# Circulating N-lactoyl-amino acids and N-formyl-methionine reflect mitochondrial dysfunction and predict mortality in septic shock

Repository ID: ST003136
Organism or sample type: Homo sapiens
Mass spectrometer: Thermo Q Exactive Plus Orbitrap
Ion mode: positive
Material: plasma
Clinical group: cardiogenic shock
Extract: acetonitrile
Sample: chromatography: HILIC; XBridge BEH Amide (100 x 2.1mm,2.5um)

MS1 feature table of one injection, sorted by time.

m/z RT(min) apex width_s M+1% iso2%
522.233 4.40 4.5e5 6 28 -
746.468 4.40 3.6e5 6 44 -
165.014 4.40 2.8e5 8 - -
659.334 4.40 2.4e5 8 - -
86.093 4.40 2.4e5 6 - -
304.161 4.40 2.3e5 8 - -
279.134 4.40 1.8e5 5 - -
228.995 4.40 1.2e5 7 - -
353.171 4.40 1.1e5 7 - -
485.276 4.40 7.0e4 8 - -
240.084 4.40 6.8e4 7 - -
794.233 4.40 5.8e4 7 - -
848.762 4.40 5.2e4 8 - -
115.050 4.40 4.9e4 25 - -
319.165 4.42 8.3e5 6 18 -
321.181 4.42 7.2e5 5 19 -
221.092 4.42 4.4e5 7 - -
348.238 4.42 3.8e5 6 14 -
452.275 4.42 3.4e5 4 - -
160.097 4.42 3.0e5 7 - -
152.071 4.42 2.5e5 10 - -
274.165 4.42 2.3e5 6 - -
322.176 4.42 2.1e5 7 - -
677.339 4.42 1.6e5 7 39 -
243.074 4.42 1.5e5 5 - -
341.147 4.42 1.0e5 5 - -
237.087 4.42 1.0e5 7 - -
220.108 4.42 9.9e4 16 - -
343.163 4.42 7.6e4 5 - -
697.305 4.42 7.5e4 23 - -
146.980 4.42 5.4e4 29 - -
221.045 4.44 1.0e6 7 5 4
199.063 4.44 9.3e5 6 - -
133.099 4.44 4.7e5 7 - -
158.081 4.44 4.6e5 6 - -
675.323 4.44 3.4e5 7 39 -
197.078 4.44 2.6e5 5 - -
616.260 4.44 2.5e5 5 - -
329.142 4.44 2.2e5 5 - -
450.259 4.44 2.1e5 5 - -
188.128 4.44 2.1e5 6 - -
275.124 4.44 1.7e5 6 - -
140.070 4.44 1.7e5 5 - -
297.106 4.44 1.3e5 6 - -
608.344 4.44 1.3e5 13 - -
433.874 4.44 1.3e5 6 - -
237.019 4.44 1.3e5 5 - -
119.090 4.44 1.3e5 47 - -
234.024 4.44 1.2e5 7 - -
115.075 4.44 1.1e5 6 - -
661.345 4.44 8.9e4 6 - -
82.945 4.44 8.2e4 12 - -
98.060 4.44 8.2e4 12 - -
180.063 4.44 6.6e4 7 - -
89.035 4.44 6.4e4 23 - -
127.050 4.44 6.1e4 13 - -
192.040 4.44 5.8e4 6 - -
258.069 4.44 5.5e4 6 - -
88.076 4.46 5.3e5 28 - -
84.081 4.46 2.8e5 7 - -
156.065 4.46 2.7e5 5 - -
455.286 4.46 2.6e5 6 - -
353.192 4.46 2.3e5 7 - -
324.192 4.46 1.8e5 6 - -
174.076 4.46 1.5e5 5 - -
148.097 4.46 1.3e5 6 - -
324.080 4.46 1.1e5 7 - -
625.323 4.46 9.9e4 7 - -
196.058 4.46 8.6e4 7 - -
171.113 4.46 7.2e4 10 - -
627.338 4.46 5.8e4 13 - -
399.176 4.46 5.5e4 5 - -
159.092 4.46 5.3e4 6 - -
317.150 4.46 4.9e4 8 - -
182.081 4.48 1.0e6 10 10 -
129.102 4.48 8.6e5 7 - -
192.123 4.48 7.7e5 7 8 -
164.071 4.48 7.3e5 10 20 -
222.097 4.48 5.6e5 11 8 -
194.079 4.48 4.9e5 7 13 -
346.174 4.48 4.8e5 8 15 -
206.040 4.48 3.8e5 5 - -
138.055 4.48 2.9e5 11 - -
151.084 4.48 1.1e5 6 - -
157.072 4.48 1.1e5 5 - -
162.113 4.48 1.0e5 11 - -
179.054 4.48 9.9e4 5 - -
208.094 4.48 8.4e4 5 - -
99.067 4.48 8.3e4 13 - -
448.113 4.48 8.1e4 11 - -
89.071 4.48 6.7e4 25 - -
257.186 4.48 6.0e4 5 - -
368.155 4.48 5.3e4 5 - -
122.081 4.50 1.0e6 18 - -
204.087 4.50 9.5e5 8 9 -
162.076 4.50 4.0e5 6 - -
186.076 4.50 3.3e5 8 - -
592.368 4.50 3.0e5 6 - -
74.071 4.50 1.8e5 6 - -
126.055 4.50 1.0e5 14 - -
